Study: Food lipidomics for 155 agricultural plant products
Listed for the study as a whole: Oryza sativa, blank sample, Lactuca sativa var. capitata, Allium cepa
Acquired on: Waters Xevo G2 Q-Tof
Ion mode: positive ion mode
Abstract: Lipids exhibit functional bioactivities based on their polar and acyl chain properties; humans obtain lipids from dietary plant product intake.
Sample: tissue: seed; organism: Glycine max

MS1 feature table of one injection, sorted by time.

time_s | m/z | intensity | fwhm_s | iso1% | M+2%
3 | 269.2491 | 8.6e2 | 1 | - | -
3 | 229.1057 | 8.7e2 | 4 | - | -
3 | 239.1265 | 8.7e2 | 2 | - | -
3 | 274.1655 | 6.3e2 | 2 | - | -
4 | 225.1073 | 9.6e2 | 2 | - | -
4 | 129.0922 | 8.0e2 | 2 | - | -
4 | 262.1376 | 7.3e2 | 2 | - | -
4 | 239.1623 | 6.7e2 | 3 | - | -
4 | 262.1589 | 5.8e2 | 2 | - | -
4 | 151.1119 | 6.9e2 | 2 | - | -
4 | 187.0929 | 5.8e2 | 3 | - | -
4 | 271.1933 | 5.3e2 | 3 | - | -
5 | 141.0895 | 1.4e3 | 2 | - | -
5 | 225.1488 | 8.4e2 | 5 | - | -
5 | 119.0887 | 7.2e2 | 3 | - | -
5 | 213.1476 | 6.6e2 | 2 | - | -
6 | 279.1602 | 1.8e3 | 3 | - | -
6 | 246.1744 | 7.4e2 | 3 | - | -
6 | 288.1773 | 1.2e3 | 3 | - | -
6 | 197.1501 | 8.9e2 | 2 | - | -
6 | 255.1638 | 8.0e2 | 3 | - | -
6 | 137.0964 | 7.4e2 | 5 | - | -
6 | 262.1663 | 7.4e2 | 3 | - | -
6 | 302.1917 | 6.0e2 | 2 | - | -
6 | 276.1438 | 5.7e2 | 2 | - | -
6 | 171.0994 | 9.4e2 | 1 | - | -
6 | 300.1744 | 6.6e2 | 2 | - | -
6 | 195.1227 | 6.4e2 | 1 | - | -
6 | 195.1369 | 9.1e2 | 6 | - | -
6 | 179.1064 | 7.9e2 | 3 | - | -
6 | 223.1339 | 6.2e2 | 2 | - | -
6 | 173.1131 | 5.5e2 | 2 | - | -
7 | 215.1224 | 1.2e3 | 2 | - | -
7 | 251.1586 | 6.2e2 | 2 | - | -
7 | 255.1218 | 6.1e2 | 2 | - | -
7 | 234.1284 | 5.4e2 | 3 | - | -
7 | 255.1536 | 8.9e2 | 3 | - | -
7 | 187.0980 | 7.7e2 | 4 | - | -
7 | 151.0996 | 7.1e2 | 3 | - | -
7 | 181.0841 | 5.5e2 | 2 | - | -
7 | 269.2420 | 8.3e2 | 3 | - | -
7 | 280.1583 | 6.8e2 | 2 | - | -
7 | 253.1392 | 9.6e2 | 6 | - | -
7 | 185.0784 | 8.8e2 | 3 | - | -
7 | 195.0989 | 7.5e2 | 3 | - | -
7 | 241.1051 | 7.1e2 | 1 | - | -
7 | 181.1229 | 5.9e2 | 2 | - | -
8 | 225.1122 | 1.2e3 | 3 | - | -
8 | 304.1774 | 7.2e2 | 6 | - | -
8 | 199.1719 | 7.0e2 | 7 | - | -
8 | 274.1647 | 6.4e2 | 2 | - | -
8 | 318.1932 | 5.8e2 | 3 | - | -
8 | 283.1483 | 5.4e2 | 3 | - | -
8 | 278.1548 | 5.3e2 | 2 | - | -
8 | 188.9579 | 1.3e3 | 10 | - | -
8 | 197.1173 | 8.7e2 | 4 | - | -
8 | 262.1639 | 8.4e2 | 2 | - | -
8 | 215.1311 | 7.7e2 | 2 | - | -
8 | 143.0694 | 7.4e2 | 1 | - | -
8 | 181.1189 | 5.4e2 | 2 | - | -
8 | 239.1637 | 7.2e2 | 2 | - | -
8 | 237.1099 | 5.8e2 | 3 | - | -
9 | 246.1692 | 1.3e3 | 7 | - | -
9 | 257.1380 | 8.2e2 | 4 | - | -
9 | 267.1210 | 8.1e2 | 2 | - | -
9 | 209.1156 | 7.7e2 | 2 | - | -
9 | 253.1795 | 7.0e2 | 7 | - | -
9 | 185.0821 | 6.6e2 | 5 | - | -
9 | 245.1366 | 7.0e2 | 7 | - | -
9 | 119.0939 | 5.7e2 | 3 | - | -
9 | 391.2817 | 1.1e3 | 3 | - | -
9 | 225.1100 | 9.3e2 | 3 | - | -
9 | 249.1080 | 7.2e2 | 2 | - | -
9 | 239.1219 | 6.4e2 | 3 | - | -
9 | 239.1269 | 1.1e3 | 4 | - | -
9 | 157.0840 | 9.9e2 | 5 | - | -
9 | 251.1658 | 5.7e2 | 3 | - | -
9 | 215.1290 | 5.5e2 | 2 | - | -
10 | 276.1444 | 5.9e2 | 4 | - | -
10 | 285.1671 | 9.3e2 | 1 | - | -
10 | 274.1589 | 7.8e2 | 2 | - | -
10 | 167.1089 | 7.8e2 | 2 | - | -
10 | 267.1524 | 6.7e2 | 2 | - | -
10 | 391.2885 | 6.1e2 | 4 | - | -
10 | 279.1592 | 2.4e3 | 9 | - | -
10 | 129.1024 | 8.9e2 | 2 | - | -
10 | 257.1414 | 7.0e2 | 2 | - | -
10 | 228.1267 | 6.4e2 | 2 | - | -
10 | 251.1835 | 7.3e2 | 2 | - | -
10 | 139.0447 | 6.8e2 | 2 | - | -
11 | 213.1100 | 1.5e3 | 8 | - | -
11 | 244.1537 | 8.1e2 | 2 | - | -
11 | 139.0527 | 8.9e2 | 4 | - | -
11 | 269.1392 | 8.4e2 | 4 | - | -
11 | 239.1591 | 6.7e2 | 2 | - | -
11 | 239.1297 | 1.0e3 | 3 | - | -
11 | 129.1059 | 7.0e2 | 1 | - | -
11 | 271.1885 | 6.8e2 | 2 | - | -
11 | 141.0877 | 5.7e2 | 3 | - | -
11 | 213.1515 | 7.3e2 | 2 | - | -
